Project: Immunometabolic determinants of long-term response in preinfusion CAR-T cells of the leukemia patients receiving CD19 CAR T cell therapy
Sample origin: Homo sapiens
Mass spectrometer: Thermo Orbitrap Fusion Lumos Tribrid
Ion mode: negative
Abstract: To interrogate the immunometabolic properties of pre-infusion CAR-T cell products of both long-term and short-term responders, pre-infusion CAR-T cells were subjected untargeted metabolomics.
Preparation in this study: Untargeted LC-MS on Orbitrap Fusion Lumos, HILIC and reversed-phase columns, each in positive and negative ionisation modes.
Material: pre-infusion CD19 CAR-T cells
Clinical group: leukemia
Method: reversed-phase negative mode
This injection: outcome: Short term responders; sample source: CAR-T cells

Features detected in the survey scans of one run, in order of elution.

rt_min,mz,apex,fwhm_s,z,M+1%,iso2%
11.65,747.0112,9.5e4,4,-,-,-
11.65,589.0136,8.2e4,17,-,-,-
11.65,232.9852,8.0e4,13,-,-,-
11.65,701.0248,7.7e4,12,-,-,-
11.65,655.0033,7.7e4,19,-,-,-
11.65,779.0146,7.5e4,16,-,-,-
11.65,265.1482,7.3e4,9,-,-,-
11.65,379.2165,6.7e4,4,-,-,-
11.65,659.0159,5.3e4,6,-,-,-
11.65,171.0080,5.3e4,21,-,-,-
11.66,200.8605,1.2e5,87,-,-,-
11.66,344.9994,1.1e5,7,-,-,-
11.66,635.0171,1.0e5,5,-,-,-
11.66,783.0276,7.7e4,14,-,-,-
11.66,282.9825,6.2e4,3,-,-,-
11.66,198.9841,5.5e4,24,-,-,-
11.66,467.0342,5.1e4,8,-,-,-
11.67,556.9873,5.4e4,9,-,-,-
11.68,719.0155,7.3e4,20,-,-,-
11.69,665.0063,7.8e4,15,-,-,-
11.69,607.0034,7.7e4,7,-,-,-
11.69,825.0362,6.4e4,18,-,-,-
11.69,510.9841,6.3e4,5,-,-,-
11.69,593.4106,4.0e5,36,-,-,-
11.69,224.9999,6.3e4,3,-,-,-
11.69,119.9472,5.4e4,55,-,-,-
11.70,715.0041,7.2e4,15,-,-,-
11.71,769.0136,6.7e4,10,-,-,-
11.72,564.9934,6.4e4,8,-,-,-
11.72,139.0014,6.1e4,6,-,-,-
11.73,229.9013,2.3e5,28,-,-,-
11.73,729.0192,1.2e5,10,-,-,-
11.73,118.9272,1.0e5,12,-,-,-
11.75,461.0071,2.2e5,14,-,-,-
11.75,152.9972,1.9e5,27,-,-,-
11.75,128.9971,1.6e5,17,-,-,-
11.75,252.9916,1.4e5,13,-,-,-
11.75,188.9981,1.3e5,16,-,-,-
11.75,191.0140,1.2e5,6,-,-,-
11.75,270.9817,1.1e5,8,-,-,-
11.75,128.0357,7.5e4,9,-,-,-
11.76,307.0022,3.2e5,14,-,-,-
11.76,471.0102,2.4e5,12,-,-,-
11.76,487.0218,2.3e5,12,-,-,-
11.76,379.0030,2.3e5,14,-,-,-
11.76,456.9948,2.2e5,14,-,-,-
11.76,271.0014,1.6e5,17,-,-,-
11.76,409.0133,1.6e5,12,-,-,-
11.76,393.0189,1.5e5,12,-,-,-
11.76,178.9939,1.4e5,10,-,-,-
11.76,305.0240,1.3e5,19,-,-,-
11.76,127.0015,1.2e5,46,-,-,-
11.76,445.0321,1.2e5,17,-,-,-
11.76,501.0373,1.2e5,5,-,-,-
11.76,549.0204,1.2e5,14,-,-,-
11.76,435.0280,1.2e5,8,-,-,-
11.76,255.0062,1.2e5,19,-,-,-
11.76,173.0037,1.1e5,13,-,-,-
11.76,655.0261,9.4e4,6,-,-,-
11.77,384.9946,3.5e5,13,-,-,-
11.77,367.0036,3.3e5,13,-,-,-
11.77,405.0179,3.1e5,17,-,-,-
11.77,483.0099,2.9e5,13,-,-,-
11.77,319.0025,2.9e5,14,-,-,-
11.77,421.0130,2.8e5,13,-,-,-
11.77,220.9848,2.8e5,14,-,-,-
11.77,383.0155,2.8e5,14,-,-,-
11.77,465.0188,2.7e5,16,-,-,-
11.77,413.0063,2.7e5,14,-,-,-
11.77,241.0109,2.6e5,19,-,-,-
11.77,363.0086,2.6e5,14,-,-,-
11.77,427.0042,2.3e5,14,-,-,-
11.77,371.0155,2.3e5,13,-,-,-
11.77,537.0195,2.2e5,12,-,-,-
11.77,397.0125,2.2e5,14,-,-,-
11.77,355.0023,2.1e5,14,-,-,-
11.77,315.0086,2.1e5,14,-,-,-
11.77,314.9906,2.0e5,13,-,-,-
11.77,262.9944,1.9e5,17,-,-,-
11.77,284.9814,1.9e5,13,-,-,-
11.77,613.0145,1.8e5,12,-,-,-
11.77,267.0072,1.7e5,10,-,-,-
11.77,344.9996,1.7e5,12,-,-,-
11.77,569.0260,1.6e5,16,-,-,-
11.77,293.0048,1.5e5,12,-,-,-
11.77,229.0096,1.5e5,10,-,-,-
11.77,501.0204,1.5e5,13,-,-,-
11.77,615.0108,1.4e5,10,-,-,-
11.77,598.9977,1.4e5,17,-,-,-
11.77,257.0055,1.4e5,11,-,-,-
11.77,347.0146,1.4e5,7,-,-,-
11.77,135.9712,1.4e5,10,-,-,-
11.77,219.0056,1.3e5,7,-,-,-
11.77,479.0352,1.3e5,15,-,-,-
11.77,573.0214,1.2e5,12,-,-,-
11.77,595.0037,1.2e5,11,-,-,-
11.77,539.0178,1.1e5,18,-,-,-
11.77,473.0267,1.1e5,14,-,-,-
11.77,367.0209,1.0e5,13,-,-,-
11.77,568.9884,1.0e5,6,-,-,-
